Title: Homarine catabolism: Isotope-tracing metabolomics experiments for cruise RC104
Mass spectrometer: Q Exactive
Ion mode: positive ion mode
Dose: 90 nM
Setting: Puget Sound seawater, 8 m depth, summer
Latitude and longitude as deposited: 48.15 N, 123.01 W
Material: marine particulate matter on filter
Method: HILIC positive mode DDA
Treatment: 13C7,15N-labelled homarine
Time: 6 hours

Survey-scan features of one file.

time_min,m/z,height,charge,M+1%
23.90,128.9711,2.7e4,-,-
23.90,126.1026,2.5e4,-,-
23.90,214.9017,2.2e4,-,-
23.90,164.0335,1.3e4,-,-
23.92,128.8761,3.5e4,-,-
23.92,107.0705,2.5e4,-,-
23.92,230.0843,1.9e4,-,-
23.93,312.9071,5.1e4,-,-
23.93,336.8975,2.8e4,-,-
23.93,131.0813,2.5e4,-,-
23.93,102.0553,2.4e4,-,-
23.93,115.0949,2.3e4,-,-
23.95,229.9496,5.9e4,-,-
23.95,228.9509,2.9e4,-,-
23.95,294.9120,2.7e4,-,-
23.95,233.1221,2.0e4,-,-
23.96,160.0227,3.9e4,-,-
23.96,73.5324,3.1e4,-,-
23.96,128.8497,2.7e4,-,-
23.96,187.9470,2.5e4,-,-
23.98,126.0774,4.4e4,-,-
23.98,125.0710,3.4e4,-,-
23.98,89.0714,2.3e4,-,-
23.98,128.9899,2.2e4,-,-
24.00,245.9271,3.1e4,-,-
24.00,136.0214,3.0e4,-,-
24.00,235.8515,2.9e4,-,-
24.00,62.8532,2.7e4,-,-
24.00,63.1119,2.6e4,-,-
24.00,466.8562,2.6e4,-,-
24.01,128.9321,4.2e4,-,-
24.03,189.9571,5.3e4,-,-
24.03,382.8663,5.1e4,-,-
24.03,550.8377,4.7e4,-,-
24.03,374.8831,4.0e4,-,-
24.03,77.0392,3.8e4,-,-
24.03,286.9280,3.6e4,-,-
24.04,103.0506,6.2e4,-,-
24.04,159.0303,6.0e4,-,-
24.04,391.2837,5.2e4,-,-
24.04,253.9162,5.0e4,-,-
24.04,184.9197,4.6e4,-,-
24.04,118.0350,4.0e4,-,-
24.04,144.1382,3.7e4,-,-
24.04,210.0582,3.2e4,-,-
24.07,480.8473,5.5e4,-,-
24.07,442.8618,5.2e4,-,-
24.07,749.7993,4.8e4,-,-
24.07,129.0571,4.5e4,-,-
24.07,92.0367,3.1e4,-,-
24.09,242.9138,6.2e4,-,-
24.09,504.8364,5.7e4,-,-
24.09,602.3477,5.7e4,-,-
24.09,396.8650,5.1e4,-,-
24.11,129.0902,5.7e4,-,-
24.11,686.8301,5.5e4,-,-
24.11,465.8452,4.4e4,-,-
24.12,93.0218,5.0e4,-,-
24.12,531.8179,4.6e4,-,-
24.12,561.8287,4.0e4,-,-
24.14,91.5428,4.5e4,-,-
24.16,677.8139,4.4e4,-,-
24.16,99.0556,4.1e4,-,-
24.16,254.9322,3.7e4,-,-
24.17,614.7971,5.3e4,-,-
24.20,739.8151,4.5e4,-,-
24.20,106.0865,4.0e4,-,-
24.20,91.0421,3.6e4,-,-
24.20,86.0799,3.3e4,-,-
24.22,83.5363,5.6e4,-,-
24.22,78.9562,3.6e4,-,-
24.23,233.9895,4.4e4,-,-
24.24,219.0472,5.2e4,-,-
24.26,697.3218,5.5e4,-,-
24.26,644.8402,5.0e4,-,-
24.27,465.8453,4.6e4,-,-
24.27,608.7929,3.7e4,-,-
24.29,614.7974,5.5e4,-,-
24.30,91.5428,4.9e4,-,-
24.30,62.9914,3.9e4,-,-
24.33,128.9320,5.7e4,-,-
24.33,89.0713,3.9e4,-,-
24.38,99.5314,5.9e4,-,-
24.38,740.7829,5.8e4,-,-
24.39,160.9646,5.2e4,-,-
24.39,531.8315,4.9e4,-,-
24.40,87.0557,6.2e4,-,-
24.40,62.0607,5.2e4,-,-
24.40,736.8381,4.3e4,-,-
24.42,163.0326,4.6e4,-,-
24.42,121.9732,4.4e4,-,-
24.42,242.9138,3.9e4,-,-
24.43,233.9890,5.8e4,-,-
24.43,116.0020,3.9e4,-,-
24.44,245.0952,6.0e4,-,-
24.44,63.1116,5.1e4,-,-
24.46,665.3513,6.2e4,-,-
24.47,640.8319,6.1e4,-,-
24.47,571.3482,6.0e4,-,-
24.47,214.9397,5.4e4,-,-
